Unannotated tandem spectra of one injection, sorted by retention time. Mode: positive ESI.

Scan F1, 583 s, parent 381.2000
94.0386 1
129.0479 7
131.0275 1
134.0702 1
145.0427 10
167.8869 1
174.0723 1
177.0887 12
227.1042 5
261.1459 1
262.9523 1
289.1409 3
301.3407 1
311.1594 2
315.2182 1
347.2890 1
353.2097 14
363.1940 1
363.3212 4
365.3004 1
381.2040 100

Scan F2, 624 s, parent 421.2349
80.9482 1
90.9767 2
141.0887 1
146.9818 31
177.0887 2
203.0443 5
221.0550 9
321.1436 25
329.1743 1
421.2331 100

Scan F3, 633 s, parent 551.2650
142.9380 1
278.8978 1
282.0131 1
330.1780 1
421.2415 2
451.2491 2
463.2084 2
477.2234 1
478.2322 4
493.2628 3
521.2567 13
522.2213 2
523.2673 5
533.2555 7
534.2589 1
536.2326 5
551.2682 100

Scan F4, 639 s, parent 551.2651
129.8611 3
184.0738 5
298.3477 6
357.1478 8
364.9507 4
399.7364 4
507.2382 8
521.9587 5
523.2322 8
532.3372 4
533.2468 8
551.2581 100

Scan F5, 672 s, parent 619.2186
429.2057 4
442.2206 4
443.2237 15
457.2040 15
470.2096 4
471.2175 24
472.2260 87
473.1970 7
483.1814 5
484.1935 4
486.2038 7
487.2130 23
488.2204 26
497.1974 31
498.2046 17
499.2195 4
515.2072 13
532.2109 81
547.2320 4
559.1976 13
575.2268 5
619.2194 100

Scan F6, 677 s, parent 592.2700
110.0403 1
161.1758 1
391.0484 1
433.2402 2
459.2184 46
460.2258 12
461.2333 7
491.2454 2
492.2526 2
505.2311 2
517.2220 2
519.2368 9
532.2446 8
533.2552 38
560.2439 5
577.2499 2
592.2682 100

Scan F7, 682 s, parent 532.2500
447.1814 3
458.2457 2
459.2557 5
461.1933 15
473.2364 3
475.2107 15
476.2195 47
484.1907 2
485.1944 9
486.2474 4
487.2497 12
489.2273 8
499.2128 47
503.2473 3
504.2520 22
513.2257 5
514.2366 93
515.2446 13
517.2217 3
532.2463 100

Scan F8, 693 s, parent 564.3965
93.0698 47
105.0700 80
119.0858 100
121.1011 62
131.0857 71
133.1013 51
143.0856 73
145.1014 65
157.1013 99
169.1010 46
171.1171 64
173.1328 64
183.1165 61
195.1168 60
207.1176 60
209.1323 58
221.1328 46
223.1491 51
235.1483 48
247.1480 42
249.1633 73
261.1636 54

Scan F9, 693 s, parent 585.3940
417.2081 4
473.2692 50
529.3312 57
585.3943 100

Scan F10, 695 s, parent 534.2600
433.2392 18
434.2467 2
446.2092 1
447.2174 16
461.2339 48
462.2408 4
519.2393 7
534.2626 100

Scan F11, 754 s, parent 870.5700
200.2301 4
353.8532 4
454.2220 4
457.3261 21
458.3280 19
459.2181 68
460.2269 34
461.2349 16
475.2457 4
489.2226 5
492.2527 16
519.2382 63
520.2455 15
531.2388 73
532.2431 5
533.2540 55
548.2803 14
577.2527 5
591.2628 27
592.2669 61
838.5385 6
870.5673 100

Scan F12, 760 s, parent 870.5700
459.2180 48
460.2258 27
461.2315 8
473.2381 2
486.2437 2
491.2432 2
492.2499 12
503.2469 5
505.2260 7
516.2496 2
519.2382 42
520.2468 16
531.2396 51
532.2498 6
533.2551 41
548.2780 12
560.2446 4
577.2444 2
591.2623 22
592.2690 43
838.5444 2
870.5667 100

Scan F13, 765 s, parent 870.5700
433.2415 2
459.2182 76
460.2248 30
461.2337 10
473.2404 2
491.2464 6
492.2547 19
503.2480 9
505.2203 8
516.2536 5
519.2393 60
520.2482 18
531.2399 69
532.2502 9
533.2549 60
548.2816 12
560.2421 6
577.2471 6
591.2616 31
592.2684 52
838.5412 5
870.5668 100

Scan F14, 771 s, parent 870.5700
459.2181 70
460.2256 32
461.2355 10
475.2492 4
491.2463 5
492.2526 18
503.2463 4
505.2204 8
516.2532 6
517.2272 4
519.2396 49
520.2470 21
531.2397 62
532.2493 7
533.2556 56
548.2774 14
560.2446 6
577.2450 6
591.2612 32
592.2687 50
838.5258 3
870.5667 100

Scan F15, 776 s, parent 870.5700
459.2175 59
460.2257 31
461.2351 8
473.2353 2
485.2361 4
491.2454 4
492.2539 13
503.2454 6
505.2272 7
516.2507 4
519.2390 50
520.2471 16
531.2393 55
532.2471 7
533.2543 44
548.2769 10
560.2414 5
577.2462 4
591.2604 26
592.2687 47
838.5479 4
870.5660 100

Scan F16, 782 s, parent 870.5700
226.9521 7
459.2179 63
460.2258 27
461.2350 9
487.2518 5
491.2462 7
492.2536 17
503.2454 8
505.2260 7
516.2543 3
519.2392 51
520.2483 18
531.2396 55
532.2476 6
533.2549 50
548.2778 15
560.2433 6
577.2448 6
591.2618 26
592.2690 41
838.5370 5
870.5657 100

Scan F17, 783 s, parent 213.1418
88.0755 1
95.0159 1
113.0167 1
129.0480 20
131.0271 5
145.0430 33
147.0222 4
179.0999 7
195.0944 1
195.1313 21
197.1105 9
213.1420 100

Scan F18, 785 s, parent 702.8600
90.9767 28
158.9643 37
216.9226 2
226.9519 100
294.9389 8
362.9271 24
430.9163 6

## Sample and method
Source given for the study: environmental samples
Mass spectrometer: Q Exactive
Method: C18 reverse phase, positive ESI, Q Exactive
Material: seawater dissolved organic matter
Extract: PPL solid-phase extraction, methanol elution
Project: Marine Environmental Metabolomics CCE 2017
